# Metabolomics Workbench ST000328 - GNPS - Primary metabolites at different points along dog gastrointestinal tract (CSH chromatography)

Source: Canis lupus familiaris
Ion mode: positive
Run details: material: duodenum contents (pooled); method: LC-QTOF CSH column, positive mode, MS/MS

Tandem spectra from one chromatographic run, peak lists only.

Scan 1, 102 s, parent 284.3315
mass_to_charge <- c(60.0843, 85.0993, 133.0829, 57.0726, 71.0899, 192.1725, 267.0334, 103.0866, 267.1558, 162.1148, 255.9622, 282.2047, 254.3012, 220.2418, 133.1203, 162.1457, 102.9070, 176.2184)
RelativeIntensity <- c(100, 33, 32, 32, 28, 10, 9, 9, 8, 8, 8, 8, 8, 8, 8, 8, 7, 7)

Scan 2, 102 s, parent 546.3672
mass_to_charge <- c(487.2675, 104.1024, 165.0906, 184.0686, 146.9800, 89.0582, 106.1042, 340.3019, 486.2737, 247.2011, 147.9881, 495.5585, 57.0699, 340.3699, 365.9474, 487.3959, 390.0585, 422.1146, 430.0466, 434.4651, 331.8638, 418.7583, 348.2271, 376.0748, 106.9894, 259.7528, 85.1215, 120.8444, 432.9818, 301.0353, 187.1127, 133.0710)
RelativeIntensity <- c(100, 87, 63, 37, 36, 33, 25, 24, 20, 18, 17, 14, 10, 9, 7, 5, 5, 5, 5, 4, 4, 4, 4, 4, 4, 4, 4, 4, 4, 4, 4, 4)

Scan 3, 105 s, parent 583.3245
mass_to_charge <- c(155.0116, 341.3055, 97.1030, 57.0718, 85.0323, 98.9831, 429.3162, 206.0956, 95.0823, 83.0821, 421.2741, 109.1048, 64.0557, 97.1365, 71.0837, 220.9292, 249.2371, 85.0644, 341.4060, 206.1307, 69.0642, 109.1422, 565.3047, 246.7449, 544.5347, 547.5002, 94.8767, 521.3803, 280.1245, 317.0593, 576.2955, 341.7020, 472.8847, 175.8910, 155.1217)
RelativeIntensity <- c(100, 87, 22, 18, 17, 15, 15, 11, 10, 10, 10, 9, 9, 6, 5, 5, 5, 5, 4, 4, 4, 3, 3, 3, 3, 3, 3, 3, 3, 3, 2, 2, 2, 2, 2)

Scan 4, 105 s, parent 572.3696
mass_to_charge <- c(184.0715, 104.1070, 86.0994, 554.3451, 173.8618, 359.1259, 161.9043, 497.0812, 473.0971, 517.1677, 477.0529, 405.1420, 236.7567, 166.8833, 286.0487, 550.7709, 553.3340, 279.2408, 256.1558, 481.3781, 268.9095, 431.7757, 398.8426, 160.9997, 511.2029, 215.7641, 507.0297, 567.6609, 118.9244, 531.4471, 346.1632)
RelativeIntensity <- c(100, 92, 48, 25, 12, 8, 8, 8, 7, 7, 6, 6, 6, 6, 6, 6, 6, 6, 6, 6, 5, 5, 5, 5, 5, 5, 5, 5, 5, 5, 5)

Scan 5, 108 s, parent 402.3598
mass_to_charge <- c(283.2609, 96.0530, 294.9473, 95.0811, 129.0440, 43.0520, 294.9872, 283.9839, 163.1882, 383.8980, 402.3566, 153.9648, 166.9424, 163.1422, 331.3939, 283.3441, 251.1151, 309.9900, 184.8817, 298.1526, 41.9515, 108.9231, 43.0716, 366.7100)
RelativeIntensity <- c(100, 19, 16, 13, 12, 11, 8, 7, 6, 6, 6, 5, 5, 5, 5, 5, 5, 4, 4, 4, 4, 4, 4, 4)

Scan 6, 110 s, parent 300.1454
mass_to_charge <- c(300.1451, 106.0635, 93.0576, 169.0526, 149.1282, 151.1440, 106.0946, 245.0436, 198.9519, 282.1526, 149.1969, 149.1700, 239.9372, 175.1603, 102.8579, 241.0596)
RelativeIntensity <- c(100, 61, 25, 20, 17, 12, 11, 9, 8, 8, 8, 7, 7, 7, 6, 6)

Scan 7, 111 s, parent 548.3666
mass_to_charge <- c(184.0730, 104.1084, 530.3616, 81.0733, 83.0888, 365.3052, 470.3408, 69.0720, 60.0793, 333.9631, 59.9143, 184.1934, 341.3166, 95.8716, 105.0438, 182.9304, 252.1105, 184.1596, 83.1090, 158.1575, 334.0054, 325.8130, 222.0098, 145.1718, 56.0629, 337.4023, 496.5829, 398.7398)
RelativeIntensity <- c(100, 40, 10, 10, 8, 6, 6, 6, 6, 5, 5, 5, 4, 4, 4, 4, 4, 4, 4, 3, 3, 3, 3, 3, 3, 3, 3, 2)

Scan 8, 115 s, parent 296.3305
mass_to_charge <- c(296.3325, 160.1096, 72.0826, 62.0659, 44.0517, 82.9301, 281.8191, 190.0130, 233.8725, 284.8744, 172.9779, 226.8114, 257.7390)
RelativeIntensity <- c(100, 13, 11, 10, 7, 5, 4, 4, 3, 3, 3, 3, 3)

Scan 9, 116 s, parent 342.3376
mass_to_charge <- c(283.2612, 59.0501, 329.2017, 42.0415, 283.3135, 259.1358, 59.0771, 333.9672, 279.7001, 298.2919, 154.9206, 231.9167, 224.2756, 107.0076, 151.1204, 44.0104, 160.1711)
RelativeIntensity <- c(100, 48, 20, 20, 17, 13, 12, 10, 9, 8, 7, 7, 7, 7, 7, 7, 7)

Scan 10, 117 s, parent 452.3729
mass_to_charge <- c(85.0296, 452.3759, 85.0567, 203.1737, 64.9758, 205.1856, 45.0446, 252.0843, 378.2606, 243.8410, 317.3456, 313.2964, 83.0913, 389.3369, 231.1938, 429.2740, 248.8807, 203.1135, 424.7745, 162.0654, 156.9007)
RelativeIntensity <- c(100, 28, 21, 13, 10, 8, 5, 4, 3, 3, 3, 3, 3, 3, 3, 3, 3, 3, 3, 2, 2)

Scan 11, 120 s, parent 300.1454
mass_to_charge <- c(106.0639, 300.1440, 80.0482, 87.0605, 96.8787, 80.0783, 124.9501, 245.2511, 250.1146, 124.9711, 143.8586, 91.9804, 125.0093, 291.1922, 89.8968, 221.8987, 155.0935, 257.1182, 269.7248, 146.8641)
RelativeIntensity <- c(100, 66, 32, 12, 8, 7, 7, 6, 6, 6, 6, 6, 5, 5, 5, 5, 4, 4, 4, 4)

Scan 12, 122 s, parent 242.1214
mass_to_charge <- c(106.0637, 71.0543, 57.0698, 178.1077, 93.0574, 133.0586, 202.2052, 203.9990, 59.9006, 186.1453, 106.1324, 103.0168, 161.0945)
RelativeIntensity <- c(100, 62, 36, 28, 24, 20, 12, 12, 10, 10, 9, 9, 8)

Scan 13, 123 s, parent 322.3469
mass_to_charge <- c(322.3481, 305.1260, 71.0880, 259.8124, 72.0801, 84.0860, 195.0495, 83.0819, 62.8886, 72.1031, 289.0878, 126.9306, 154.1823, 175.2072, 126.9624)
RelativeIntensity <- c(100, 23, 17, 16, 11, 8, 7, 6, 6, 6, 6, 5, 5, 5, 4)

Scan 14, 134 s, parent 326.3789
mass_to_charge <- c(186.2181, 216.1235, 121.0699, 167.0902, 216.1643, 187.1893, 57.0672, 117.1524, 285.3117, 200.1037, 148.8264)
RelativeIntensity <- c(100, 79, 34, 26, 24, 21, 18, 16, 14, 11, 11)

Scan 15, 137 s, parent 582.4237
mass_to_charge <- c(524.3712, 184.0737, 104.1070, 506.3518, 524.8163, 524.5658, 182.9560, 341.3080, 45.0320, 184.1675, 86.0958, 372.1916, 525.3545, 535.3652, 360.9926, 107.8932, 525.4812, 318.8194, 220.0885, 576.6528, 351.9076, 100.9629, 258.1164, 579.2363, 477.8067, 229.1530, 362.6514, 294.1406, 542.2581, 507.9750, 184.2300, 131.9361, 125.0474, 301.2450)
RelativeIntensity <- c(100, 67, 66, 18, 4, 3, 3, 3, 2, 2, 2, 2, 2, 2, 1, 1, 1, 1, 1, 1, 1, 1, 1, 1, 1, 1, 1, 1, 1, 1, 1, 1, 1, 1)

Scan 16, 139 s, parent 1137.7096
mass_to_charge <- c(1137.7131, 1069.7233, 546.3555, 988.5967, 1070.7336, 104.1056, 207.2043, 627.4713, 1091.6884, 359.6689, 524.3917, 1056.5806, 184.0736, 954.4199, 871.1279, 1070.8673, 552.5571, 581.5027, 428.4193, 1056.6516, 1032.6327, 615.6362, 1074.9965, 1070.0532, 341.2993, 168.0524, 1073.1715, 227.0306, 879.2870, 737.0500, 231.8738, 351.1782, 546.4954, 1056.3038, 940.6608, 988.8941)
RelativeIntensity <- c(100, 62, 21, 17, 17, 5, 4, 4, 3, 3, 3, 3, 3, 3, 2, 2, 2, 2, 2, 2, 2, 2, 2, 2, 2, 2, 2, 2, 2, 2, 2, 2, 2, 2, 2, 1)

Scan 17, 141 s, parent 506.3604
mass_to_charge <- c(506.3593, 104.1004, 134.0837, 462.2647, 445.2563, 86.0983, 447.2663, 166.0523, 127.8507, 325.3781, 463.2604, 447.3944, 382.7481, 425.4372, 444.7375, 494.8295, 223.7847, 203.9572, 412.7327, 61.9142, 490.3676, 152.8405, 174.1503, 373.2053)
RelativeIntensity <- c(100, 17, 16, 15, 14, 14, 13, 12, 12, 11, 9, 9, 8, 8, 6, 6, 6, 6, 5, 5, 5, 5, 5, 5)

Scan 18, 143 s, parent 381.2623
mass_to_charge <- c(225.0590, 355.0735, 303.1858, 294.9806, 329.0863)
RelativeIntensity <- c(100, 61, 59, 54, 51)

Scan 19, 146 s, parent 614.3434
mass_to_charge <- c(546.3519, 104.1074, 487.2794, 465.2278, 146.9805, 86.0984, 422.6600, 486.9413, 487.3830, 547.3815, 443.2535, 341.3064, 105.1116, 546.4766, 517.4685, 562.2145, 444.2663, 486.4985, 253.2225, 176.9948, 542.7795, 546.5628, 431.6682, 546.6279, 342.8473, 119.9681, 255.0072, 568.2085, 137.1725, 291.0145)
RelativeIntensity <- c(100, 97, 79, 23, 14, 11, 6, 6, 5, 5, 5, 4, 4, 4, 4, 3, 3, 3, 3, 2, 2, 2, 2, 2, 2, 2, 2, 2, 2, 2)

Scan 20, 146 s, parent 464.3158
mass_to_charge <- c(123.0779, 271.1459, 435.1788, 234.7684, 313.2664, 252.1951, 271.2076, 383.6656, 393.2869, 313.3135, 111.0371, 412.6885, 198.9501, 94.1277, 316.0099, 128.0327, 256.0080, 327.1925, 63.9461, 373.8026, 153.1175)
RelativeIntensity <- c(100, 51, 47, 32, 26, 25, 20, 20, 19, 18, 17, 17, 16, 14, 14, 14, 14, 14, 14, 13, 13)

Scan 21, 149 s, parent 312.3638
mass_to_charge <- c(312.3623, 60.0828, 71.0920, 45.0307, 268.1155, 177.2182, 107.9956, 55.0512, 154.1141, 286.8261, 299.9596, 105.8573, 118.9259, 213.2478, 188.7714)
RelativeIntensity <- c(100, 27, 25, 15, 14, 13, 13, 12, 12, 11, 11, 11, 11, 10, 10)

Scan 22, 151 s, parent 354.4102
mass_to_charge <- c(354.4066, 43.0540, 89.0527, 228.9184, 231.0777, 59.0463, 97.1053, 123.1373, 299.3564, 154.0602, 53.9735, 231.1476, 50.9653, 212.2600, 85.1103, 165.0331)
RelativeIntensity <- c(100, 30, 28, 20, 14, 13, 12, 10, 10, 9, 9, 7, 7, 7, 6, 6)

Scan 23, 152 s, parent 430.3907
mass_to_charge <- c(311.2973, 430.3895, 419.8891, 135.1167, 311.3855, 389.0833, 73.0194, 90.9747, 339.3561, 172.0946, 329.2016, 367.3726, 45.0293, 418.6655, 367.1838, 421.9380, 280.1802, 300.3284, 176.9054)
RelativeIntensity <- c(100, 25, 11, 9, 9, 6, 5, 4, 3, 3, 2, 2, 2, 2, 2, 2, 2, 2, 2)

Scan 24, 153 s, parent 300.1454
mass_to_charge <- c(106.0687, 300.1413, 59.0294, 79.0521, 93.0567, 282.1372, 229.0371, 175.9417, 87.0041, 196.1262, 227.9719, 93.0848, 243.0076, 296.2806, 152.9467)
RelativeIntensity <- c(100, 70, 33, 30, 15, 12, 11, 11, 10, 9, 7, 7, 6, 6, 6)

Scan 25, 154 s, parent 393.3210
mass_to_charge <- c(393.3185, 191.9134, 83.0193, 333.2808, 333.3355, 334.2773, 71.0595, 45.9256, 108.8901, 49.0401, 338.0361, 124.9444, 310.2641)
RelativeIntensity <- c(100, 57, 40, 37, 17, 8, 5, 4, 4, 4, 4, 4, 3)

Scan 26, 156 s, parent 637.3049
mass_to_charge <- c(581.2402, 637.3032, 525.1796, 393.0842, 337.0195, 581.3578, 469.1312, 57.0710, 470.1161, 582.2135, 581.4580, 103.0761, 581.8728, 581.7258, 449.1826, 432.8532, 147.1125, 582.6230, 532.8171)
RelativeIntensity <- c(100, 55, 39, 10, 6, 6, 5, 2, 2, 2, 2, 2, 1, 1, 1, 1, 1, 1, 1)

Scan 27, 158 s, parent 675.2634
mass_to_charge <- c(675.2534, 576.9422, 403.3184, 128.0656, 226.9468, 157.1142, 233.7534, 125.0866, 490.7456, 371.6546, 53.9103, 581.9215, 134.0505, 158.9657, 402.9722, 646.0773, 312.3014, 601.1426, 285.1755, 582.1848, 272.2203, 613.0652, 148.8202, 516.4379, 566.8207, 230.0063, 514.8727, 167.1358, 250.8424, 338.8913, 276.8871, 226.9915, 523.6549)
RelativeIntensity <- c(100, 25, 21, 18, 15, 13, 13, 13, 12, 12, 12, 11, 11, 11, 11, 10, 10, 10, 10, 10, 10, 9, 9, 9, 9, 9, 9, 9, 9, 9, 9, 9, 9)

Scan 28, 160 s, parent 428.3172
mass_to_charge <- c(120.0788, 166.0842, 157.9891, 263.2259, 92.8894, 311.3087, 245.2231, 120.1437, 277.1235, 169.7968, 166.1787, 154.9809, 184.9631, 43.9844, 417.2789, 131.0532, 351.2246, 376.4643, 194.0086)
RelativeIntensity <- c(100, 47, 14, 12, 12, 7, 6, 5, 5, 5, 5, 4, 3, 3, 3, 3, 3, 3, 3)

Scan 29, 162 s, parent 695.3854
mass_to_charge <- c(695.3886, 59.0612, 492.6929, 392.7299, 404.9543, 59.9804, 623.4429, 248.7179, 616.4923, 539.3602, 140.1203, 305.1494, 480.0474, 257.8571, 430.3212, 125.8726, 62.9926, 318.2696, 654.3958, 592.9360, 558.8580, 677.7266, 52.0453, 328.0977, 223.8826)
RelativeIntensity <- c(100, 15, 4, 2, 2, 1, 1, 1, 1, 1, 1, 1, 1, 1, 1, 1, 1, 1, 1, 1, 1, 1, 1, 1, 1)

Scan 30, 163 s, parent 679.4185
mass_to_charge <- c(679.4161, 86.0939, 349.2164, 383.2422, 80.0015, 433.3517, 162.0506, 607.8819, 654.7346, 457.3380, 383.3739, 338.9527, 400.4818, 539.9726, 90.0388, 347.2629, 121.0211, 447.7589, 487.0281, 314.2932, 176.9206, 543.9842, 174.1429, 349.3000, 267.9252, 405.9057, 635.9378, 157.1381, 616.4478, 402.3026, 600.5789)
RelativeIntensity <- c(100, 33, 16, 9, 5, 5, 5, 4, 4, 4, 4, 4, 4, 4, 4, 4, 4, 4, 4, 4, 4, 4, 4, 4, 3, 3, 3, 3, 3, 3, 3)

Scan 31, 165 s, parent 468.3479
mass_to_charge <- c(44.0501, 62.0586, 98.9842, 75.0420, 71.0880, 327.3241, 97.0973, 173.0163, 57.0354, 403.1963, 85.1007, 89.9131, 57.0612, 133.0874, 145.0779, 89.0750, 269.1917, 298.3495, 465.8899, 332.4083, 292.6795, 463.1431, 197.8192, 315.8227, 344.8699, 152.0749)
RelativeIntensity <- c(100, 39, 10, 9, 8, 7, 5, 4, 4, 3, 3, 3, 2, 2, 2, 2, 2, 2, 2, 2, 2, 2, 2, 1, 1, 1)

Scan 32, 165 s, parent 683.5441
mass_to_charge <- c(353.2642, 479.1560, 547.3441, 89.0586, 216.9272, 648.8488, 569.3986, 547.1597, 488.2646, 385.0043, 353.9538, 473.8221, 375.8848, 532.6330, 136.0826, 385.1825, 188.8658, 278.9527, 409.7101, 353.7694, 167.8935, 168.8998, 172.7963, 266.0487, 353.3806, 586.9891, 606.9023, 547.4113, 666.4238, 126.0452)
RelativeIntensity <- c(100, 38, 29, 24, 22, 21, 16, 15, 14, 10, 9, 8, 8, 8, 7, 7, 7, 7, 7, 7, 7, 7, 7, 7, 7, 7, 7, 7, 7, 6)

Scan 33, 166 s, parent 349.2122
mass_to_charge <- c(81.0715, 50.9208, 71.0842, 324.0545, 94.1060, 344.2982, 273.7209, 193.1633, 71.1038, 347.2210, 278.9913, 237.1516, 73.0096)
RelativeIntensity <- c(100, 26, 22, 19, 16, 14, 14, 13, 13, 13, 12, 12, 12)

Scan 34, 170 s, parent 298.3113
mass_to_charge <- c(298.3074, 57.0687, 140.1365, 67.0515, 158.1549, 88.0726, 172.2044, 242.2461, 158.1860, 71.0956, 88.1139, 144.1842, 214.2300, 111.1037, 211.8751, 234.2062, 243.0255)
RelativeIntensity <- c(100, 50, 42, 39, 34, 28, 27, 14, 14, 10, 10, 8, 7, 6, 6, 6, 5)

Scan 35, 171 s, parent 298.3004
mass_to_charge <- c(298.3033, 43.0554, 144.1775, 88.0824, 158.1659, 203.0994, 186.1844, 43.0716, 186.0971, 203.1750, 151.0776, 189.9653, 214.8611, 271.7097, 215.1032, 271.7574, 214.0212, 72.9047, 216.7524, 232.7495)
RelativeIntensity <- c(100, 78, 46, 43, 40, 32, 23, 22, 21, 17, 16, 15, 15, 14, 13, 13, 13, 13, 12, 12)

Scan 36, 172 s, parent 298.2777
mass_to_charge <- c(158.1462, 85.1008, 71.0842, 134.9745, 140.1362, 154.0793, 244.0560, 294.0009, 122.8839, 102.1261, 59.9844, 288.0238, 214.8533, 78.0502)
RelativeIntensity <- c(100, 82, 73, 60, 54, 50, 34, 33, 29, 26, 26, 26, 25, 24)

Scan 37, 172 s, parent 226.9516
mass_to_charge <- c(90.9775, 90.9994, 69.0309, 173.0912, 162.9575, 131.9816, 218.8463)
RelativeIntensity <- c(100, 36, 25, 15, 12, 12, 11)

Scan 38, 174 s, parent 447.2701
mass_to_charge <- c(90.9748, 379.2879, 153.0883, 180.0945, 136.0742, 338.8433, 248.2017, 318.1657, 202.0842, 379.3724, 385.9406, 280.1158, 421.5136, 265.0751, 180.9702, 205.9312, 439.6773, 51.0434, 316.3540, 350.3962, 328.2016, 301.3048, 147.0268, 264.8774, 423.6746)
RelativeIntensity <- c(100, 79, 42, 36, 35, 31, 21, 15, 13, 12, 12, 12, 12, 11, 11, 10, 10, 10, 10, 10, 10, 10, 10, 10, 9)

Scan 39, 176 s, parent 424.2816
mass_to_charge <- c(158.1834, 175.1534, 96.9929, 274.0919, 215.8481, 149.0166, 181.8905, 45.0311, 102.0972, 57.0095, 419.6511, 215.7848, 371.7314, 353.9619, 291.8872, 71.0837, 192.7780, 384.9594, 160.0608, 316.1392, 91.8679)
RelativeIntensity <- c(100, 89, 66, 42, 41, 40, 34, 30, 29, 24, 22, 22, 21, 21, 20, 20, 20, 18, 18, 18, 18)

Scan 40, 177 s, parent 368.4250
mass_to_charge <- c(368.4272, 71.0891, 200.2335, 121.9540, 115.0927, 57.0662, 185.9531, 140.0468, 256.7799, 301.3045, 57.0890, 133.9094, 85.0214, 330.1605, 204.8197)
RelativeIntensity <- c(100, 32, 13, 13, 10, 10, 8, 8, 7, 7, 7, 7, 7, 7, 7)
